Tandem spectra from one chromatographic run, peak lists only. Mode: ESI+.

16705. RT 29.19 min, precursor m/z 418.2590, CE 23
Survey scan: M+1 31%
(50.0397,20.7) (54.9600,22.3) (94.9532,21.3) (107.1009,19.4) (202.0773,100.0) (242.8198,18.4) (282.9053,35.1) (319.0386,19.4)
(390.0178,18.5)

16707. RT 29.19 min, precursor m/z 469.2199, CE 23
(100.0428,23.1) (120.0940,22.0) (134.8381,20.0) (174.2118,22.9) (196.2067,23.2) (202.0778,100.0) (215.0340,20.3) (268.1032,19.8)
(319.1035,19.8) (413.1916,26.3) (469.2201,72.3)

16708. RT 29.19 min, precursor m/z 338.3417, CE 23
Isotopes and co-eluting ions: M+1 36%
(74.9905,21.0) (79.0890,22.3) (79.9175,18.0) (90.1110,18.9) (91.9073,19.8) (93.9391,18.0) (105.9897,20.8) (202.0778,100.0)
(338.3413,100.0)

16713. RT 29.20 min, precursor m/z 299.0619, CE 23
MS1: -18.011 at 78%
(64.0678,21.0) (100.9743,21.2) (134.9276,22.3) (202.0779,100.0) (281.0518,21.6) (299.0624,50.9)

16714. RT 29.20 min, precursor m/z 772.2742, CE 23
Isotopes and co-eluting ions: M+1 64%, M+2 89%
(80.9481,34.6) (97.4122,28.8) (110.2329,26.4) (163.3724,27.0) (202.0778,100.0) (335.6424,28.3) (346.0533,34.9)

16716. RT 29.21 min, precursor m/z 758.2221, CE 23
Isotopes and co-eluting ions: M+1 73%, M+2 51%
(167.0556,14.0) (202.0776,16.7) (221.0848,20.8) (239.0950,21.3) (281.0511,26.5) (295.1031,7.9) (299.0617,100.0) (341.0186,11.2)
(355.0700,37.6) (359.0285,31.6) (415.0363,43.6) (429.0885,66.4) (503.1068,46.9) (758.2195,8.1)

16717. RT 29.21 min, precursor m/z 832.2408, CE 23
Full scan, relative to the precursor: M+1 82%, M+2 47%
(99.9617,6.5) (153.8831,6.5) (163.0045,6.9) (202.0779,33.1) (221.0848,12.7) (239.0956,13.5) (281.0516,15.6) (299.0624,34.5)
(355.0702,100.0) (415.0364,19.4) (428.0160,7.2) (429.0890,17.1) (503.1083,11.9) (601.8457,7.1)

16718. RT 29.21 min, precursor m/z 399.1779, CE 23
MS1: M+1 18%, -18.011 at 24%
(56.9803,2.2) (66.0007,2.4) (202.0779,12.7) (238.0576,2.1) (399.1774,100.0)

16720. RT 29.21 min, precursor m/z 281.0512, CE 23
(57.4718,21.0) (61.1931,24.6) (75.7791,21.2) (81.2963,22.6) (127.6970,26.9) (174.5567,23.5) (202.0779,100.0) (219.5625,23.5)
(236.0302,22.3) (259.6853,26.1) (281.0510,65.0)

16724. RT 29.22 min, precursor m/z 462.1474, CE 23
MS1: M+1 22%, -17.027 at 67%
(63.6640,14.8) (86.0201,15.8) (93.2639,15.7) (152.3853,16.2) (178.3499,15.3) (202.0776,100.0) (336.8137,16.8)

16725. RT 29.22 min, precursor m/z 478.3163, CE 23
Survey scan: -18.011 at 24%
(112.0435,20.1) (156.9110,21.1) (181.9791,20.6) (202.0781,100.0) (207.2058,27.9) (230.0198,21.0) (255.3025,23.3) (272.7812,21.9)
(287.3024,22.4) (411.8394,21.4)

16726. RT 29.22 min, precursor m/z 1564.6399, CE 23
(191.7747,20.3) (202.0782,100.0) (224.1327,22.1) (234.3349,20.9) (293.3923,20.4) (365.5457,21.6) (1039.3779,25.0) (1430.3644,23.3)

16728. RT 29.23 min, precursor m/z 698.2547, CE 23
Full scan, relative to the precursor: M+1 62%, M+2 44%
(80.9477,20.1) (111.0625,23.5) (191.2152,19.5) (202.0776,100.0) (203.0810,27.4) (221.0839,38.4) (225.0431,30.7) (239.0952,65.6)
(295.1029,52.6) (332.6983,21.5) (369.1229,42.2) (464.4136,22.5) (502.0189,18.7) (637.2273,23.6)

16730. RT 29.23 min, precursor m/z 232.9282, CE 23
(202.0774,100.0) (206.9184,19.9) (211.1373,20.9)

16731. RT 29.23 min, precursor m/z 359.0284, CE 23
(98.8662,23.9) (128.8779,26.9) (202.0780,100.0) (286.3476,25.7)

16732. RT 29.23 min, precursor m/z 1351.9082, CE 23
(155.1933,36.5) (173.1391,26.3) (202.0780,100.0) (233.2596,26.5) (261.1599,29.1) (285.1173,26.0) (295.9373,30.8) (311.8202,28.0)
(365.7267,29.4) (499.5704,29.7) (571.9680,25.3) (744.8602,29.7) (842.0568,31.2) (1226.7898,34.4)

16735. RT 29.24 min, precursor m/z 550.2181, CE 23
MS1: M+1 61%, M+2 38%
(120.1488,22.9) (202.0780,100.0) (277.8600,22.1) (519.5997,26.9)

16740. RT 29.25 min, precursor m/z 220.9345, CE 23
(55.0858,16.5) (90.9765,100.0) (202.0776,73.1)

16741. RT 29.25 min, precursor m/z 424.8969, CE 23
(55.9590,17.7) (105.9171,17.4) (112.8482,16.2) (117.0322,17.0) (129.9907,18.4) (177.9168,18.9) (202.0784,100.0) (277.8558,21.3)
(407.0248,19.2) (417.6953,20.6)

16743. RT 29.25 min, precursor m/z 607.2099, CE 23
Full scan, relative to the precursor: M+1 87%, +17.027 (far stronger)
(64.7223,18.7) (70.1662,15.0) (86.2860,19.0) (91.3936,19.3) (106.5700,19.0) (154.1977,22.5) (177.3410,20.7) (202.0777,100.0)
(413.5639,19.5)

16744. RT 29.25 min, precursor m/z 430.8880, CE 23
(121.9673,18.8) (202.0779,100.0) (203.0850,19.7) (209.9665,17.7) (273.9308,19.0) (361.0258,40.6)

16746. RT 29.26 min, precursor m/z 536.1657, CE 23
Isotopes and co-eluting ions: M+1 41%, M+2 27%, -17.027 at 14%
(202.0779,100.0) (262.0604,21.1) (281.0520,35.3) (299.0622,99.4) (336.2019,20.5) (396.4606,22.9) (415.0377,36.0) (503.1078,47.1)
(511.2477,22.3)

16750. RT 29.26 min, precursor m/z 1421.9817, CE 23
(202.0778,100.0) (322.1879,22.2) (405.0775,24.2) (742.8586,22.7) (901.4430,26.1) (969.5003,20.3) (1311.8982,24.7) (1371.1737,23.9)
(1421.9908,77.1)

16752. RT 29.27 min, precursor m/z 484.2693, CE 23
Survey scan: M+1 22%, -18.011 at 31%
(70.0779,21.6) (125.8473,21.8) (161.1008,19.0) (193.7660,19.1) (202.0773,100.0) (276.0699,19.9) (373.6635,20.4) (484.2744,36.4)

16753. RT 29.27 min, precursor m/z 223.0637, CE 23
(54.0394,10.0) (67.0951,10.0) (202.0783,55.0) (223.0634,100.0)

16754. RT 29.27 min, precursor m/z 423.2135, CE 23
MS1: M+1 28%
(62.0224,7.6) (91.0050,7.5) (135.0769,8.9) (202.0779,28.0) (213.1418,7.9) (401.1938,8.2) (423.2137,100.0)

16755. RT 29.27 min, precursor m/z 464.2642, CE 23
(76.9915,26.9) (115.0962,24.6) (202.0775,100.0) (289.9370,27.7)

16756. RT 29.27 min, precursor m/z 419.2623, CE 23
(71.0137,22.2) (71.9402,18.9) (100.8861,21.3) (115.8701,22.3) (142.9484,19.1) (151.0033,20.9) (202.0773,100.0) (208.7878,20.5)
(247.0285,20.5) (350.8918,28.3) (350.9914,21.6)

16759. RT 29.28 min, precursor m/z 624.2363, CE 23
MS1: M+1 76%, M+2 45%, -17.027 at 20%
(101.9362,18.8) (112.0173,18.8) (175.1935,18.2) (202.0777,100.0) (280.2701,19.5) (295.1027,23.0) (312.7556,18.1) (318.8498,18.1)
(425.2548,18.1) (521.4941,20.6)

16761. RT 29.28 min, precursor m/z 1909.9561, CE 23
(166.6744,26.6) (202.0781,100.0) (363.9136,34.3) (504.7981,28.9) (539.7023,29.5)

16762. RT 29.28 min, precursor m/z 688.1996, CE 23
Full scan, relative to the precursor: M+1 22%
(74.0199,13.9) (107.9665,21.6) (202.0776,100.0) (489.0740,16.7)

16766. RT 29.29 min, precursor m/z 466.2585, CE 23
(54.0761,19.0) (62.0087,19.2) (88.9784,21.8) (94.0103,21.1) (202.0777,100.0) (214.2187,21.3) (295.1895,21.0)

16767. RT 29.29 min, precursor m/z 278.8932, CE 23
(120.9226,20.5) (153.9172,19.9) (202.0773,100.0) (240.8916,20.1)

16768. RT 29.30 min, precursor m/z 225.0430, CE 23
(112.1382,26.9) (202.0779,81.3) (225.0428,100.0)

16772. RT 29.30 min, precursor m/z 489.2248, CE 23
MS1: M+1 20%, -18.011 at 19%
(71.9154,5.9) (72.0116,6.4) (73.9836,6.1) (202.0779,31.4) (310.9478,7.7) (332.9729,7.0) (418.9953,8.9) (464.1754,7.3)
(489.2246,100.0)

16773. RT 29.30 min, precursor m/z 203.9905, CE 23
(100.1311,11.4) (202.0778,65.3) (203.9906,100.0)

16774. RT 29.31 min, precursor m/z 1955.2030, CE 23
(195.0978,21.6) (202.0777,100.0) (203.0828,24.0) (692.8560,20.1) (854.1902,19.6)

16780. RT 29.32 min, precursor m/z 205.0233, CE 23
(88.9781,17.0) (97.9467,9.7) (145.8844,10.1) (202.0776,54.1) (205.0231,100.0)

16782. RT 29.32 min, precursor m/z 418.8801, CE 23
(63.0556,13.6) (202.0777,100.0) (223.7824,14.2) (252.1729,14.3)

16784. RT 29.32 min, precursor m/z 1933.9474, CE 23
(202.0780,100.0) (251.3128,34.0) (293.5556,32.9) (302.2717,32.3) (370.8947,29.8) (504.1985,36.7) (600.7317,37.1) (817.6955,35.7)
(1469.8556,35.5)

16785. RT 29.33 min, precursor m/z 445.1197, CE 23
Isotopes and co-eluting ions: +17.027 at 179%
(200.9126,24.0) (202.0778,100.0) (203.0851,36.3) (227.8555,24.8) (359.0298,62.2) (430.1797,25.6)

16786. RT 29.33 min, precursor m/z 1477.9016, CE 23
(202.0777,100.0) (234.7716,22.9) (456.3614,25.4) (508.5795,21.7) (559.5593,20.3) (832.3768,23.7) (1425.0326,25.7)

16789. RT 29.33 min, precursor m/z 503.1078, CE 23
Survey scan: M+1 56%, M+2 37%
(149.0448,45.7) (167.0553,46.8) (188.8966,19.5) (202.0776,100.0) (281.0515,34.9) (299.0618,95.7) (359.0287,43.6) (415.0369,79.9)
(471.6878,19.2) (503.1049,32.2)

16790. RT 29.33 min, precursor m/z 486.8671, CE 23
(58.9238,17.6) (86.0925,18.9) (156.0321,17.4) (202.0778,100.0) (406.1389,19.3)

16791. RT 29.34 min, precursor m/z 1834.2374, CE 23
(152.3204,17.4) (178.4817,16.5) (184.6532,20.1) (202.0777,100.0) (355.9346,18.9) (414.0905,19.9) (529.6095,19.9) (652.6598,18.6)
(1127.9487,21.8) (1317.8359,20.4) (1760.8854,18.5)

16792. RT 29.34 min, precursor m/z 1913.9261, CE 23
(154.9855,21.6) (169.3656,22.3) (202.0777,100.0) (223.2708,20.5) (232.1116,19.8) (386.2220,23.5) (645.9644,27.2)

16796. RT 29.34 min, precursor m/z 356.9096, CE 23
(112.1277,20.6) (119.8763,19.7) (177.2124,18.2) (202.0773,100.0) (287.0074,33.0)

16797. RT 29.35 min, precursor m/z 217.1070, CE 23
(56.0426,15.4) (75.9394,18.0) (114.8515,16.7) (155.0700,46.2) (202.0779,86.9) (217.1059,100.0)

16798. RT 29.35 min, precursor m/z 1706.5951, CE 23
(169.6528,22.8) (178.5574,21.4) (202.0781,100.0) (277.4535,25.9) (327.9383,22.8) (510.6849,25.2) (1003.8161,31.0) (1160.0266,24.5)
(1398.6885,22.6) (1625.2667,33.3) (1696.2002,28.1)

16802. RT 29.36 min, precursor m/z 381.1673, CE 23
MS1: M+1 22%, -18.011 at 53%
(95.9229,6.6) (177.1180,4.9) (180.0532,5.4) (202.0780,27.7) (203.0824,5.5) (309.1133,6.6) (381.1673,100.0)

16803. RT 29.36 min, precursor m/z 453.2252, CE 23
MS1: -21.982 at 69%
(74.0765,22.2) (75.0144,24.2) (94.0319,21.9) (190.2334,18.0) (202.0783,100.0) (257.7766,22.7) (273.9066,21.9) (305.8393,21.8)
(418.5084,21.9) (453.2243,67.2)

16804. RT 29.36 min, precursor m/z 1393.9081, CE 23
(145.9202,32.5) (150.0328,36.5) (202.0784,100.0) (206.8899,35.8) (208.0332,32.3) (276.1625,33.3) (395.6827,34.2) (562.4955,32.0)
(776.3381,38.5) (860.9540,38.9)

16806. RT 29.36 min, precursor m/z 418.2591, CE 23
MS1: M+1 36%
(52.9484,26.4) (56.9438,31.6) (143.8893,25.8) (202.0778,100.0) (203.0833,25.6) (213.9720,28.2) (351.2370,29.3)

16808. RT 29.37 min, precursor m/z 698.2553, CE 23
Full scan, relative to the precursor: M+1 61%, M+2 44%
(202.0777,100.0) (328.1299,21.5) (396.3963,22.8) (610.0138,23.2)

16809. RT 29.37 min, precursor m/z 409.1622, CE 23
(52.9517,22.4) (63.8934,24.8) (100.1257,21.6) (164.0981,24.8) (202.0777,86.9) (229.7510,25.6) (292.9887,22.8) (335.2997,22.3)
(409.1618,100.0)

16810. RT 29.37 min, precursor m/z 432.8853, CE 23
(73.9910,16.2) (109.1002,18.8) (202.0778,100.0) (203.0835,17.8) (290.2675,17.2) (324.2894,16.8) (372.4014,18.8) (382.0618,18.0)

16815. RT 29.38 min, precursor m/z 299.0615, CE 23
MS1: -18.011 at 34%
(148.0575,21.7) (171.0193,18.0) (202.0778,100.0) (225.1275,24.3) (299.0625,36.8)

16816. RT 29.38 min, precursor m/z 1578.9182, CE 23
(159.6968,16.9) (202.0778,100.0) (203.0828,16.1) (243.4024,22.7) (316.6341,16.7) (531.6526,20.2) (1289.9850,18.7)

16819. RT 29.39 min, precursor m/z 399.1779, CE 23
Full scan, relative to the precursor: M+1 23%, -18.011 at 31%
(85.1032,2.4) (103.9679,2.4) (111.1495,2.5) (202.0777,6.4) (203.0854,3.0) (272.1499,2.2) (322.3720,2.3) (385.7150,2.4)
(399.1776,100.0)

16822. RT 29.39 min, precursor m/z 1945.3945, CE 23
(202.0779,100.0) (268.8327,24.5) (321.7790,19.1) (722.0634,22.3) (1097.8419,23.9)

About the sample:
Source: Homo sapiens
MS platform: Thermo Orbitrap Exploris 240
Strain: HFF-hTERT fibroblasts
Time: 24 hours post infection
Material: cultured fibroblast cells
Treatment: HCMV infection (TB40/E-GFP)
Sample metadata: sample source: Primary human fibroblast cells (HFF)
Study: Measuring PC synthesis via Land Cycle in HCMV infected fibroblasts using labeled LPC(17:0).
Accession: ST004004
